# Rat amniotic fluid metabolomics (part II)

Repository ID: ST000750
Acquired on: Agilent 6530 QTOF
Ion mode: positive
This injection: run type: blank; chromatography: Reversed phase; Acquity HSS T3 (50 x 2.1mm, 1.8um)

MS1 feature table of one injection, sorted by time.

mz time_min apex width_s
126.979 0.34 5.0e3 18
141.005 0.47 4.1e3 3
143.998 0.48 9.9e3 4
188.917 0.48 5.3e3 4
229.942 0.48 3.9e3 4
213.967 0.48 3.9e3 3
105.474 0.49 6.7e3 4
218.912 0.49 6.4e3 3
171.992 0.49 4.7e3 4
81.521 0.49 4.5e3 4
432.858 0.49 3.8e3 3
97.485 0.50 1.2e4 3
88.953 0.50 9.3e3 4
474.833 0.50 8.5e3 3
215.926 0.50 6.1e3 3
118.499 0.50 4.7e3 3
202.937 0.50 3.9e3 3
302.900 0.50 3.7e3 4
458.856 0.51 2.5e4 4
442.879 0.51 1.9e4 3
117.998 0.51 1.7e4 4
128.017 0.51 1.6e4 4
130.966 0.51 1.2e4 4
66.019 0.51 1.1e4 4
114.987 0.51 1.1e4 4
184.961 0.51 1.0e4 3
266.016 0.51 1.0e4 3
68.982 0.51 1.0e4 4
572.836 0.51 9.9e3 3
267.013 0.51 9.8e3 3
414.884 0.51 9.8e3 3
183.964 0.51 8.7e3 4
400.903 0.51 8.6e3 3
142.034 0.51 7.4e3 4
284.926 0.51 7.0e3 3
353.947 0.51 5.5e3 3
369.924 0.51 5.5e3 3
588.816 0.51 5.4e3 3
556.857 0.51 5.3e3 3
426.905 0.51 4.5e3 3
156.014 0.51 4.4e3 3
230.964 0.51 4.1e3 2
558.852 0.51 4.0e3 5
385.908 0.51 3.6e3 4
312.921 0.52 2.0e4 3
398.905 0.52 1.3e4 3
399.907 0.52 7.0e3 3
528.863 0.52 5.0e3 3
557.860 0.52 3.9e3 3
270.947 0.52 3.6e3 3
133.097 0.52 2.0e4 3
146.165 0.52 1.5e4 6
116.070 0.52 8.1e3 3
130.085 0.52 7.6e3 3
115.085 0.52 4.8e3 3
203.223 0.53 2.1e4 7
266.927 0.53 1.7e4 2
64.016 0.53 1.6e4 3
282.905 0.53 1.2e4 2
532.856 0.53 4.3e3 3
600.851 0.53 3.6e3 3
424.897 0.54 2.7e4 2
220.934 0.54 2.5e4 2
356.910 0.54 1.8e4 2
304.896 0.54 1.6e4 2
155.079 0.54 5.9e3 3
378.901 0.55 1.8e4 2
174.938 0.55 1.6e4 2
258.900 0.55 1.5e4 2
106.950 0.55 1.4e4 2
294.939 0.55 1.3e4 2
122.924 0.55 1.2e4 3
514.877 0.55 1.0e4 2
310.913 0.55 9.3e3 2
169.095 0.55 4.8e3 3
644.837 0.55 4.7e3 4
712.826 0.55 4.3e3 2
394.877 0.55 4.0e3 3
218.920 0.56 1.7e4 2
234.894 0.56 1.2e4 2
177.061 0.56 1.2e4 3
352.898 0.56 9.9e3 3
164.925 0.56 5.9e3 2
327.051 0.56 3.8e3 2
191.077 0.57 2.2e4 2
381.024 0.57 7.7e3 2
460.965 0.57 4.7e3 2
400.826 0.57 3.8e3 3
104.087 0.62 2.2e4 2
148.040 0.62 2.1e4 2
120.046 0.62 1.8e4 2
196.843 0.62 1.0e4 2
214.814 0.62 6.8e3 2
262.987 0.62 5.9e3 3
212.816 0.62 5.8e3 2
74.042 0.62 5.0e3 2
102.035 0.62 4.8e3 2
378.907 0.62 4.8e3 2
330.732 0.62 4.5e3 2
159.054 0.62 4.2e3 4
76.057 0.63 2.6e4 2
227.102 0.63 1.9e4 2
231.122 0.63 1.6e4 2
258.091 0.63 1.5e4 3
90.036 0.63 7.2e3 3
145.025 0.64 3.8e3 3
374.998 0.65 1.5e4 3
432.957 0.65 6.0e3 3
359.024 0.66 2.3e4 3
695.090 0.66 7.4e3 4
711.061 0.66 5.8e3 4
717.071 0.66 5.5e3 3
733.047 0.66 4.9e3 4
139.036 0.66 4.6e3 2
739.054 0.66 4.1e3 4
755.030 0.66 3.6e3 4
651.128 0.67 2.0e4 5
673.107 0.67 1.3e4 5
667.097 0.67 1.2e4 3
689.084 0.67 9.2e3 5
527.063 0.67 5.4e3 3
987.185 0.67 4.3e3 5
645.115 0.67 1.7e4 2
190.991 0.68 3.7e3 3
276.145 0.69 5.2e3 3
551.068 0.70 7.1e3 3
667.106 0.71 1.3e4 3
249.107 0.71 1.1e4 2
236.995 0.71 1.0e4 4
965.205 0.71 1.0e4 6
529.086 0.71 7.6e3 3
981.179 0.71 7.1e3 6
567.042 0.71 4.4e3 2
943.226 0.72 2.6e4 4
959.196 0.72 1.6e4 4
230.988 0.72 1.3e4 3
216.018 0.72 6.5e3 3
523.072 0.72 5.6e3 3
661.093 0.72 6.5e3 7
975.167 0.72 5.6e3 5
974.157 0.72 3.7e3 5
937.208 0.74 9.4e3 5
952.173 0.74 4.9e3 9
953.177 0.75 5.2e3 6
607.159 0.75 5.1e3 6
247.092 0.76 1.4e4 8
915.227 0.77 1.6e4 5
166.026 0.77 1.3e4 5
236.095 0.77 8.3e3 9
647.111 0.77 6.4e3 6
901.235 0.80 4.9e3 6
930.191 0.81 1.2e4 7
651.122 0.81 4.5e3 4
160.132 0.82 2.5e4 4
187.071 0.82 7.3e3 18
638.100 0.82 6.6e3 9
170.018 0.82 6.6e3 3
128.986 0.82 3.9e3 8
177.086 0.83 2.5e4 13
190.087 0.84 6.1e3 6
259.093 0.85 2.0e4 3
460.087 0.85 6.8e3 5
651.131 0.85 4.3e3 5
55.054 0.87 1.7e4 5
254.124 0.87 5.4e3 6
192.032 0.87 1.6e4 6
186.112 0.89 1.4e4 6
247.095 0.90 4.9e3 2
148.095 0.91 1.6e4 5
828.470 0.91 7.9e3 3
203.138 0.91 7.1e3 3
269.122 0.91 4.2e3 5
414.737 0.92 2.6e4 3
348.070 0.92 2.2e4 3
207.872 0.92 7.3e3 3
245.078 0.92 5.2e3 4
178.089 0.92 4.3e3 10
156.076 0.92 4.0e3 26
115.051 0.92 3.9e3 3
267.060 0.92 3.7e3 5
158.117 0.93 1.4e4 3
174.993 0.94 1.5e4 9
288.203 0.94 1.0e4 3
205.029 0.94 6.6e3 11
84.079 0.94 5.6e3 6
346.010 0.95 1.1e4 13
349.055 0.95 9.1e3 3
172.041 0.95 3.8e3 14
110.012 0.96 1.0e4 16
219.018 0.96 9.9e3 16
499.073 0.96 6.2e3 8
56.050 0.96 5.6e3 5
102.054 0.96 5.0e3 14
128.986 0.96 4.7e3 19
184.084 0.97 7.1e3 14
282.119 0.97 6.1e3 3
147.073 0.97 6.0e3 12
185.031 0.97 5.5e3 6
199.077 0.97 3.9e3 5
191.017 0.97 1.7e4 4
543.039 0.97 1.2e4 3
375.012 0.97 1.1e4 5
359.045 0.97 5.3e3 4
188.009 0.98 8.8e3 3
297.014 0.98 8.8e3 5
567.038 0.98 8.3e3 4
193.096 0.98 7.6e3 3
280.138 0.98 5.9e3 5
147.040 0.98 4.1e3 6
230.989 0.99 1.2e4 4
399.011 0.99 7.7e3 3
252.986 0.99 6.3e3 7
149.010 0.99 5.9e3 4
405.026 0.99 4.0e3 4
361.062 0.99 3.9e3 4
116.104 1.00 5.8e3 4
262.127 1.00 5.0e3 5
591.036 1.00 3.7e3 3
236.999 1.01 4.9e3 5
318.119 1.02 2.8e4 9
135.004 1.02 6.8e3 6
175.107 1.02 5.5e3 4
136.507 1.02 4.4e3 4
249.054 1.02 1.3e4 5
295.073 1.05 2.1e4 2
247.013 1.07 4.8e3 4
156.984 1.08 5.9e3 5
90.502 1.08 4.6e3 4
198.010 1.08 3.7e3 5
249.057 1.09 3.7e3 5
295.103 1.13 4.8e3 10
84.045 1.15 1.8e4 6
91.018 1.15 1.5e4 6
259.093 1.15 9.0e3 5
214.002 1.15 5.8e3 6
111.532 1.15 4.9e3 5
105.015 1.15 4.4e3 6
331.047 1.17 5.9e3 10
122.027 1.17 1.0e4 35
191.023 1.17 5.9e3 12
269.160 1.20 1.0e4 10
233.148 1.22 4.3e3 5
179.048 1.22 8.9e3 89
153.040 1.23 1.8e4 11
148.096 1.23 1.4e4 14
154.047 1.24 2.7e4 4
132.067 1.24 8.9e3 3
90.055 1.24 6.3e3 4
140.067 1.25 5.0e3 10
147.071 1.27 4.2e3 9
123.044 1.28 1.0e4 6
220.037 1.28 8.6e3 6
147.043 1.28 6.0e3 7
156.981 1.28 4.2e3 6
204.063 1.29 2.7e4 5
119.048 1.29 4.5e3 6
369.224 1.29 4.4e3 24
235.113 1.30 4.0e3 3
219.140 1.31 7.1e3 5
243.077 1.31 3.9e3 5
221.095 1.32 2.4e4 5
200.127 1.32 4.1e3 12
113.034 1.32 9.3e3 5
267.059 1.32 5.0e3 6
245.076 1.32 4.0e3 6
162.529 1.32 3.7e3 4
284.501 1.37 1.3e4 6
426.245 1.37 5.6e3 9
247.052 1.37 5.3e3 5
69.070 1.45 7.7e3 11
241.154 1.45 7.5e3 24
307.045 1.47 6.1e3 21
477.106 1.47 3.8e3 12
432.238 1.47 1.2e4 9
176.065 1.47 6.3e3 11
247.055 1.47 6.2e3 7
274.097 1.47 4.1e3 8
231.084 1.48 2.0e4 12
405.191 1.48 5.2e3 5
205.064 1.50 9.9e3 6
322.188 1.52 1.8e4 7
216.055 1.55 6.7e3 12
301.142 1.55 3.9e3 8
276.145 1.58 4.1e3 5
177.102 1.61 2.7e4 4
249.055 1.61 9.0e3 4
199.084 1.62 6.8e3 5
129.064 1.62 5.2e3 5
149.019 1.63 4.1e3 12
342.840 1.64 4.6e3 4
105.529 1.65 1.2e4 6
150.050 1.65 7.1e3 5
174.126 1.65 4.3e3 4
215.028 1.66 9.4e3 6
126.038 1.66 9.3e3 5
85.015 1.66 6.2e3 6
130.066 1.66 5.9e3 7
176.047 1.66 5.3e3 11
168.065 1.67 8.9e3 8
194.118 1.69 5.8e3 45
154.051 1.71 1.6e4 4
173.078 1.72 7.5e3 6
189.007 1.73 1.2e4 12
160.076 1.75 1.1e4 9
124.028 1.75 4.3e3 5
221.091 1.75 4.0e3 9
269.089 1.75 3.8e3 6
175.048 1.77 2.7e4 12
350.085 1.78 3.9e3 15
137.046 1.80 1.4e4 8
291.072 1.80 1.4e4 5
307.045 1.80 8.6e3 5
269.092 1.80 5.7e3 3
169.053 1.81 4.3e3 4
206.026 1.83 6.6e3 6
58.066 1.84 2.3e4 9
145.033 1.84 2.2e4 9
184.047 1.84 1.1e4 6
116.056 1.84 7.9e3 6
522.109 1.84 7.4e3 5
246.012 1.84 6.5e3 8
544.089 1.84 3.8e3 7
73.012 1.85 4.9e3 8
544.093 1.85 4.8e3 5
294.150 1.87 3.9e3 5
294.153 1.87 4.2e3 16
167.016 1.88 4.0e3 20
182.079 1.90 5.4e3 6
261.144 1.90 5.3e3 5
249.054 1.91 5.9e3 5
174.992 1.92 4.4e3 30
189.123 1.92 6.6e3 6
262.165 1.95 8.8e3 6
299.147 1.95 5.1e3 4
398.192 1.95 4.4e3 4
298.897 1.96 6.5e3 5
126.983 1.96 3.9e3 11
216.101 2.00 3.9e3 9
465.246 2.01 7.4e3 7
224.615 2.01 6.1e3 7
203.139 2.02 1.3e4 6
169.047 2.05 6.2e3 7
184.042 2.07 5.0e3 10
458.273 2.08 9.0e3 6
167.056 2.15 1.1e4 12
192.066 2.16 2.7e4 8
183.051 2.17 4.5e3 12
126.985 2.18 3.8e3 9
343.169 2.19 7.9e3 4
350.085 2.21 9.7e3 4
152.071 2.22 1.5e4 5
183.529 2.22 3.9e3 5
110.010 2.22 3.9e3 45
196.028 2.22 3.7e3 13
247.129 2.23 2.5e4 9
173.078 2.23 2.3e4 10
367.150 2.25 7.5e3 11
142.966 2.27 3.6e3 8
167.013 2.29 5.4e3 27
346.158 2.32 2.8e4 4
279.102 2.33 4.2e3 5
141.959 2.34 1.8e4 46
158.004 2.34 5.5e3 43
84.960 2.35 2.2e4 45
172.977 2.35 9.9e3 35
126.982 2.36 4.1e3 20
166.975 2.43 4.0e3 5
250.003 2.46 8.2e3 8
148.042 2.46 3.7e3 8
131.016 2.47 2.8e4 7
311.089 2.47 4.8e3 7
103.023 2.47 1.0e4 7
534.165 2.47 9.8e3 6
369.079 2.47 5.5e3 5
556.148 2.47 3.7e3 6
204.005 2.48 5.2e3 7
210.015 2.48 4.0e3 7
126.951 2.52 3.7e3 9
132.102 2.60 6.4e3 55
262.083 2.60 5.5e3 4
240.102 2.61 1.1e4 4
100.075 2.61 7.4e3 4
305.085 2.62 7.9e3 5
350.673 2.63 6.1e3 5
182.985 2.71 5.2e3 59
233.619 2.72 2.6e4 6
168.063 2.76 7.4e3 7
290.170 2.78 9.3e3 6
157.083 2.78 8.7e3 7
311.125 2.78 8.9e3 5
169.096 2.80 6.3e3 8
199.107 2.81 3.9e3 10
266.636 2.84 3.9e3 5
126.983 2.85 5.4e3 24
300.672 2.87 5.8e3 5
141.959 2.89 1.8e4 157
189.123 2.90 4.1e3 9
220.101 2.92 3.7e3 7
253.980 2.98 6.3e3 6
282.121 2.98 4.0e3 5
